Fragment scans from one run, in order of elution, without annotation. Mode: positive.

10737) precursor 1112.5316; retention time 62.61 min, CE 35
high | 705.0461, 821.3345, 950.3455, 983.3054
mid | 648.5168, 675.4688, 875.2902, 932.3516, 1012.8540, 1037.4406
low | 591.6979, 639.4459, 643.3275, 696.1455, 701.5090, 803.2466, 859.6084, 863.4034, 1050.4174

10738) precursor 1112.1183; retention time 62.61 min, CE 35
high | 648.4429, 675.3976, 704.9193, 821.3926, 950.4541, 983.3999, 1012.6650
mid | 525.9936, 583.2487, 591.8480, 639.4072, 686.9068, 690.9958, 695.8223, 705.6464, 859.4052, 863.5522, 875.4297, 886.7572, 910.5928, 932.4628, 943.2817, 949.8147, 966.2618, 1013.4926, 1035.3429, 1037.5728, 1058.5575

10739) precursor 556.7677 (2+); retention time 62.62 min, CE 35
high | 466.7354, 475.1288, 475.8599, 538.2568, 539.1556
mid | 181.0907, 228.1480, 281.3070, 307.1418, 350.6017, 365.3069, 394.6674, 420.0718, 421.5189, 424.2477, 442.3196, 464.0312, 468.0812, 469.1638, 483.3829, 497.3411, 520.8235, 547.8229, 643.7855, 644.3893, 718.1042, 808.6047, 950.3929

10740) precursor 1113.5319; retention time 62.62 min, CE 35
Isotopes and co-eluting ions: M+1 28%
high | 821.2509, 822.3900, 951.4442, 984.2932
mid | 675.3323, 676.4119, 876.5389, 933.4099, 950.4937, 983.1252, 1038.4729
low | 591.8485, 644.4939, 649.1494, 705.1437, 705.8789, 804.5828, 863.5533, 864.3540, 875.6520, 932.3375, 934.3241, 1014.0298, 1095.5480

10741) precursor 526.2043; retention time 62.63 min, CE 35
high | 265.3300, 271.2582, 282.2000, 303.2531, 326.0573, 328.3934, 336.1634, 352.9445, 354.2471, 365.8617, 379.1057, 391.4163, 392.2716, 399.1523, 404.1917, 433.1721, 462.2184, 464.5444, 465.3870, 479.9405, 481.7868, 490.3666, 494.2298, 508.1636, 517.3726
mid | 376.2454, 413.1484, 437.3177

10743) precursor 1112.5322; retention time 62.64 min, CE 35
high | 705.0105, 821.4042, 950.3265, 983.2534
mid | 648.4929, 675.3938, 875.4680, 932.5970, 1012.8379
low | 643.2306, 696.2231, 701.4268, 803.3574, 859.4956, 863.5441, 1037.4750, 1094.4586

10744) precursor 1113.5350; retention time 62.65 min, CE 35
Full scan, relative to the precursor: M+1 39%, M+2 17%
high | 821.4103, 822.4542, 950.5358, 951.4545, 984.3364
mid | 676.4568, 864.4586, 876.4492, 933.2980, 1038.4388
low | 639.9111, 648.4926, 691.0270, 704.8043, 705.6018, 804.3042, 860.5634, 912.3247, 983.2529, 1013.7289, 1096.6910

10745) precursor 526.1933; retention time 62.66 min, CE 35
high | 282.2528, 310.3237, 379.3659, 446.5132, 466.2662, 468.2000, 507.4846, 508.1625
mid | 224.0172, 253.1589, 271.0163, 278.1761, 298.8521, 364.0318, 380.2056, 393.2550, 426.3219, 436.4789, 438.4615, 440.0463, 454.2549, 481.1387, 482.1039, 489.2072, 489.8222, 506.2349, 509.6570, 511.9365

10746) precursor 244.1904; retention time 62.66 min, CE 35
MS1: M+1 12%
high | 227.0933
low | 213.0861

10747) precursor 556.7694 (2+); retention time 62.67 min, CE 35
high | 466.8745, 475.7219, 538.6931
mid | 325.2780, 395.1342, 425.2676, 476.7088, 483.3209, 513.1774, 521.0543, 524.0735, 530.0196, 539.3962, 548.0068, 643.9330, 718.3433, 950.3936
low | 214.0656, 350.6786, 351.2795, 422.8440, 499.4378, 509.3171, 517.9551, 540.3163, 645.1300, 787.5242, 933.2854

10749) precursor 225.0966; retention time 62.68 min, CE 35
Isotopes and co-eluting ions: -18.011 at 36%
high | 183.9264, 207.0448, 209.0914
mid | 105.0124, 123.0110, 146.9314, 165.0303, 167.0471, 179.0683, 183.0342, 188.9937, 197.1653, 208.1324
low | 100.0159, 106.0479, 150.9730, 153.0264, 155.1364, 161.2079, 163.1022, 164.0691, 169.0667, 177.1942, 180.8639, 195.0982, 205.0402, 210.2242, 211.0406

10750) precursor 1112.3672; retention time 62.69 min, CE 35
high | 704.9390, 821.2863, 950.3673, 983.4817, 1012.8374
mid | 591.5974, 648.3002, 648.9620, 675.4226, 696.2173, 859.6775, 863.3577, 875.5590, 932.5255, 1037.5236, 1050.6998
low | 555.4689, 639.7421, 683.5335, 701.2004, 705.8770, 737.0753, 803.3524, 845.4976, 933.5022, 992.5732, 1052.5284, 1069.3792

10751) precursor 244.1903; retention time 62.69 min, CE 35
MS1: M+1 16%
high | 227.1259
low | 213.1720

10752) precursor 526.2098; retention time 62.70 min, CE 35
high | 282.1925, 297.7105, 466.9675, 508.0620
mid | 191.1808, 271.1194, 274.1583, 283.1490, 286.1661, 320.3187, 324.9568, 356.4208, 392.3764, 421.2371, 422.3405, 434.9040, 438.1217, 451.4458, 465.5477, 467.8503, 471.7588, 482.2195, 484.8290, 489.3604, 498.0511, 510.7752, 515.2411, 517.2464

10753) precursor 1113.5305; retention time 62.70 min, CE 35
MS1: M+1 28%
high | 821.5049, 822.4019, 950.6432, 951.4934, 984.3856
mid | 676.4616, 705.0737, 706.0881, 864.4438, 876.3687, 932.6437, 933.4531, 983.2708, 1013.8730, 1038.5886
low | 625.2476, 642.3400, 650.0158, 675.3983, 706.8845, 804.4665, 810.0537, 846.5372, 859.7961, 862.6490, 870.3564, 966.3057

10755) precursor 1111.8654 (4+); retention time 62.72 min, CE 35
high | 704.9521, 821.4147, 950.3378, 983.4990, 1012.9010, 1518.6136, 1519.4139
mid | 591.9998, 648.2895, 675.4879, 696.0315, 859.3296, 932.3285, 1364.1256, 1408.6466, 1575.1039
low | 535.1953, 639.7515, 649.0823, 691.0280, 737.0917, 860.0942, 875.4496, 982.8896, 1037.4438, 1050.7319, 1365.0215, 1517.8671

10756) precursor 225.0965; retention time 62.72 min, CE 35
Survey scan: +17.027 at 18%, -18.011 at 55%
high | 183.9263, 189.0618, 207.0417, 209.0188
mid | 104.9017, 147.0228, 155.0241, 165.0386, 167.0095, 179.1223, 182.9665, 197.2053, 207.9151
low | 94.9529, 111.0115, 120.9944, 122.9710, 127.1138, 140.8212, 145.0598, 149.0751, 163.1173, 166.0452, 181.0472, 193.0079, 201.7598, 210.1057, 211.0255

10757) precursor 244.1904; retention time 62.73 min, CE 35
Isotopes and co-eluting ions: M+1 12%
high | 227.2191
low | 213.1420

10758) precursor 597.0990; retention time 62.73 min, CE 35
high | 303.2143, 389.1392, 425.2595, 433.0875, 465.2592, 484.3408, 551.2690, 552.6302, 553.2477, 579.3495
mid | 267.2191, 283.2051, 301.0872, 343.3244, 367.3268, 380.1470, 453.3723, 464.2089, 507.2093, 523.2741, 525.1887, 530.5361, 536.1021, 539.3175, 542.3030, 567.2624, 578.3415, 580.5693

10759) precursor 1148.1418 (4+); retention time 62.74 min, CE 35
high | 770.4646, 827.0212, 876.5708, 926.1814, 961.4293, 1334.4799, 1370.0348, 1419.5197, 1469.2184
mid | 648.2537, 657.5664, 706.2232, 740.2822, 761.5692, 884.8844, 905.0162, 912.4734, 937.9369, 953.1150, 962.3163, 967.6676, 1102.4927, 1300.8430, 1354.6190, 1371.4913, 1525.0873, 1525.6974, 1582.4091

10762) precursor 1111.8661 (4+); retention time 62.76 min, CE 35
high | 648.4176, 704.7488, 821.3291, 950.4520, 983.2904, 1012.8936, 1518.3069, 1518.9938
mid | 591.7149, 675.4365, 690.8643, 696.1046, 705.4327, 859.7368, 1363.9767, 1364.6974, 1408.6075, 1409.8820, 1574.8817, 1575.7363
low | 583.0571, 639.3420, 736.9329, 932.5568, 1094.6804, 1295.5946, 1486.4181, 1519.9922

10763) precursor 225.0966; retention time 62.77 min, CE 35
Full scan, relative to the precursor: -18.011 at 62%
high | 183.1240, 184.0558, 207.0015, 209.1269
mid | 104.9629, 137.1021, 147.0039, 160.8058, 164.9137, 179.0928, 189.0639, 197.1090, 208.1431, 211.0132
low | 96.9433, 111.0710, 118.8482, 122.9715, 133.1317, 152.8967, 163.1338, 165.9501, 167.1339, 201.9701, 205.1658

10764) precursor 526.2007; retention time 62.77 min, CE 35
high | 236.7389, 282.0921, 301.8600, 349.2473, 370.3259, 391.2175, 401.9290, 465.5431, 507.5131, 508.1277
mid | 268.0798, 283.2866, 304.1164, 308.0497, 339.1392, 353.1848, 363.2328, 364.8608, 392.3632, 400.0601, 405.4043, 480.1472, 481.2618, 488.4489, 498.5768, 501.3665, 509.0826, 511.9028

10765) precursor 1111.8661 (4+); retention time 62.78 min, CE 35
high | 704.9404, 1518.3988
mid | 647.9888, 690.8632, 696.1519, 1012.7074, 1093.3058, 1363.7050, 1519.3003, 1631.1173
low | 468.6284, 484.9224, 583.0548, 599.0460, 656.4339, 705.5560, 712.4122, 737.0769, 787.3991, 843.3013, 859.4656, 1035.9850, 1187.6860, 1510.1158, 1574.8903

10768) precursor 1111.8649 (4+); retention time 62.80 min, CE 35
high | 704.8645, 1012.5774, 1518.2208
mid | 456.8172, 595.2922, 696.1866, 753.2542, 859.3799, 1363.7438, 1408.8030, 1519.0297, 1575.1201
low | 590.5635, 591.9302, 619.9102, 634.5179, 639.5250, 803.3020, 883.4821, 1013.4574, 1028.1923, 1067.9460, 1069.5970, 1165.5555, 1267.2480, 1295.4695, 1377.0337, 1486.1880

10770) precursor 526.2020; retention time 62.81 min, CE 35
high | 271.0139, 282.1336, 283.1945, 301.0302, 379.2697, 381.3345, 391.0861, 409.6605, 463.3471, 464.2041, 467.2928, 468.5343, 475.8350, 499.6968, 503.7660, 507.5018, 508.3780, 508.9836, 513.8805
mid | 193.1456, 296.1134, 305.3171, 358.3110, 359.4041, 366.1677, 368.1526, 382.4157, 397.4828

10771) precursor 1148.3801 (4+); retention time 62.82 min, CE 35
high | 827.0770, 876.4243, 961.4462, 1334.1671, 1334.7970, 1369.6249, 1370.3082, 1419.4193, 1525.5115
mid | 634.4459, 763.3198, 770.5909, 774.7671, 812.9578, 820.0873, 868.2742, 869.5707, 912.3801, 917.1743, 925.5209, 926.1514, 953.0527, 1313.4974, 1357.8530, 1469.1599, 1496.3253, 1512.1411, 1526.3972

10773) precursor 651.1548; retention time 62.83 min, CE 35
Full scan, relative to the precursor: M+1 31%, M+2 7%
high | 271.1171, 519.1610
low | 403.2130, 433.1035, 475.1730, 565.1968

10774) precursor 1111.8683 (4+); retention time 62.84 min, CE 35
high | 704.8606, 1363.6348, 1518.5385
mid | 591.5466, 648.2449, 696.0764, 1012.5336, 1364.4589
low | 425.1242, 490.8306, 588.3998, 625.8156, 634.4874, 859.3373, 882.8043, 949.5542, 964.3136, 981.0343, 998.1908, 1050.1100, 1051.5378, 1067.5380, 1068.4816, 1295.7334, 1408.7352, 1574.9886, 1631.3137

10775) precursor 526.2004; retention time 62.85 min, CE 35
high | 281.9453, 295.1772, 333.0823, 377.2043, 408.2458, 507.4395, 508.4262, 509.2302
mid | 155.0233, 229.1216, 237.2065, 262.0693, 268.1168, 324.3477, 331.0528, 340.2803, 351.8594, 355.1140, 357.1766, 391.7664, 393.4816, 397.7919, 436.3251, 466.8297, 467.8063, 482.2541, 491.3286, 496.6022

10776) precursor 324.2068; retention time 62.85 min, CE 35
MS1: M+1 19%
high | 268.0922
low | 212.0883

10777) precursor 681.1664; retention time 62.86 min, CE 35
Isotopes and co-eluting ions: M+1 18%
high | 301.0484, 549.0887
mid | 286.1165, 595.0745
low | 463.1609, 505.0878, 663.1415

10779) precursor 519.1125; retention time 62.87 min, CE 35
high | 271.0757, 433.0756
low | 475.0809, 501.0526

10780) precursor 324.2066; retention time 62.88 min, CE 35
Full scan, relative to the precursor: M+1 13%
high | 268.1769
low | 212.1357

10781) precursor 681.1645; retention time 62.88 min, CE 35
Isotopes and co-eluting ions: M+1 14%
high | 301.1735, 549.0400
mid | 286.1241, 463.2890, 594.9878
low | 433.0123, 505.1124, 662.2795, 663.1568

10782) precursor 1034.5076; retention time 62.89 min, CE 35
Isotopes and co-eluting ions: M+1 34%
high | 836.4061, 998.3557, 1016.3435
mid | 689.8141, 707.5176, 818.2168, 854.4464, 858.1603, 869.4899, 872.5597, 905.3274, 930.7874, 980.2131
low | 340.1468, 511.2955, 519.2537, 587.5508, 778.9796, 797.7345, 835.7914, 887.5479, 923.9086

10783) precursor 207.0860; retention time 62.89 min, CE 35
high | 88.9893, 128.9281, 132.9511, 145.0752, 146.8916, 151.0698, 176.0402, 189.1295
mid | 110.8870, 149.0137, 179.0412
low | 68.9092, 82.9884, 85.0200, 100.9358, 119.1536, 120.9580, 122.9877, 137.0038, 161.0292, 162.8506, 165.1167, 175.0867, 176.9728, 191.0562, 192.1853

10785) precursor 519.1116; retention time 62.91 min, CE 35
high | 271.0535, 433.1324
low | 475.0580, 501.1559

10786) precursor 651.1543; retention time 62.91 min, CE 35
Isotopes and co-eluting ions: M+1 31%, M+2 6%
high | 271.0719, 272.1042, 519.1421, 520.2249
mid | 434.0997, 476.1490, 566.0740, 634.2234
low | 404.3135, 433.1539, 633.4636

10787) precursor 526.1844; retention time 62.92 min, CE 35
high | 333.1768, 334.1605, 337.1417, 340.1255, 352.7126, 393.3586, 452.3221, 454.2741, 466.2167, 467.4926, 468.2957, 490.3030, 494.1588, 507.5198, 508.5118, 509.3164, 517.4302
mid | 209.0965, 276.0935, 367.9406, 374.3879, 389.0630, 414.4111, 429.4401, 435.7211, 441.2407, 445.5222, 476.2999

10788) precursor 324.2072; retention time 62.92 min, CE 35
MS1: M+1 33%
high | 268.1104
low | 212.1079

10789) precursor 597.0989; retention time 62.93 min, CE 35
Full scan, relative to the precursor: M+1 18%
high | 389.0095, 433.1949, 439.2217, 553.0931, 579.1579
mid | 303.2877, 312.0077, 335.3162, 372.2741, 395.3064, 407.1959, 413.2784, 422.2700, 425.2795, 435.2831, 464.2684, 483.2954, 484.3428, 495.2952, 509.4118, 511.2524, 521.2742, 523.3538, 537.2803, 550.1608, 560.7066, 573.3116, 578.2117

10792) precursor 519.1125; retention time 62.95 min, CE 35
high | 271.0842
mid | 433.0333
low | 475.1132, 500.9138

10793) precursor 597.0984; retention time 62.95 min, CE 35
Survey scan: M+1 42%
high | 389.0135, 433.1255, 505.4724, 553.1780, 578.6440, 579.2818
mid | 254.8713, 279.0996, 300.9672, 302.0275, 307.3591, 384.9540, 413.1225, 419.9288, 424.8328, 435.1859, 451.4116, 464.3226, 465.2326, 509.0013, 521.7571, 523.4398, 526.6751, 537.1290, 551.2047, 561.0988, 568.7828, 576.4908

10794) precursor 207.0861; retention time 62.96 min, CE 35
high | 88.9984, 128.9552, 133.0259, 145.0202, 146.9682, 151.0676, 188.9683
mid | 111.0984, 123.0773, 165.0185, 175.9846, 177.1289, 179.0522
low | 68.9452, 83.0832, 136.9528, 149.1166, 161.1056, 191.0633

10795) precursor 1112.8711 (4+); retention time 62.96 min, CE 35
high | 705.0034, 1518.5974, 1519.3341, 1519.9481
mid | 648.5875, 696.1710, 705.8326, 821.5204, 950.3602, 983.3784, 1013.0127, 1013.6882, 1364.1311, 1364.8723, 1408.9235, 1409.8007, 1575.9656
low | 592.0511, 625.7660, 634.3150, 649.4840, 697.3215, 803.0957, 810.5071, 820.9170, 859.6774, 1363.5253, 1520.6676

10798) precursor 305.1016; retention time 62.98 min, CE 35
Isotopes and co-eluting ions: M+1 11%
high | 202.9239

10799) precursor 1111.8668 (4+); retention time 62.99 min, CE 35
high | 648.5420, 705.0098, 1013.0237, 1518.6302, 1519.3607
mid | 591.8557, 696.5051, 737.1208, 821.4615, 859.5836, 950.4768, 983.3284, 1364.0508, 1364.9014, 1408.5922, 1517.9335, 1575.2312
low | 569.1457, 583.2012, 684.4730, 691.0318, 706.0481, 1050.7307, 1182.5981, 1295.6345, 1409.3131, 1487.0800, 1520.2404

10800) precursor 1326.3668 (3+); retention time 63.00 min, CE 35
high | 1266.3433, 1356.3195, 1369.5393, 1405.9528, 1462.5052, 1475.7496, 1604.0267, 1617.1074, 1617.8705
mid | 624.1710, 770.9996, 1007.1036, 1009.3339, 1026.2145, 1036.2131, 1067.0333, 1080.1696, 1167.3638, 1201.5249, 1202.3624, 1214.7308, 1370.4169, 1419.3752, 1476.7272, 1568.9266, 1690.5538, 1691.3331, 1734.8489

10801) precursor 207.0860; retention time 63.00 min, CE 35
high | 88.9530, 128.9474, 133.0555, 145.0710, 146.8405, 150.9831, 189.0412
mid | 111.0295, 137.0070, 164.9121, 175.0283, 176.0603, 177.1294, 179.0546, 191.0668
low | 68.9313, 82.9215, 98.9436, 100.9312, 107.0983, 122.8721, 149.0706, 160.9419, 163.0543, 192.0792

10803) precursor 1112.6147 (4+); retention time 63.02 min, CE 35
high | 648.5400, 705.0261, 1518.5356, 1519.3322
mid | 591.8237, 639.7231, 696.0923, 821.5585, 859.6881, 950.3190, 1012.5920, 1013.2156, 1364.0424, 1408.5516, 1409.6747
low | 634.5428, 672.8660, 687.2430, 706.1075, 753.6463, 809.7832, 845.7659, 983.3993, 1182.7612, 1234.9034, 1364.8026, 1510.2844, 1575.6898

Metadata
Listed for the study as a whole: Petroselinum crispum, blank sample
MS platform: LTQ-FT (Thermo Fisher Scientific)
Run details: cultivar: Paramount; tissue: shoot; treatment: greenhouse grown; organism: Petroselinum crispum
Dataset: LC-MS analysis of parsley
Accession: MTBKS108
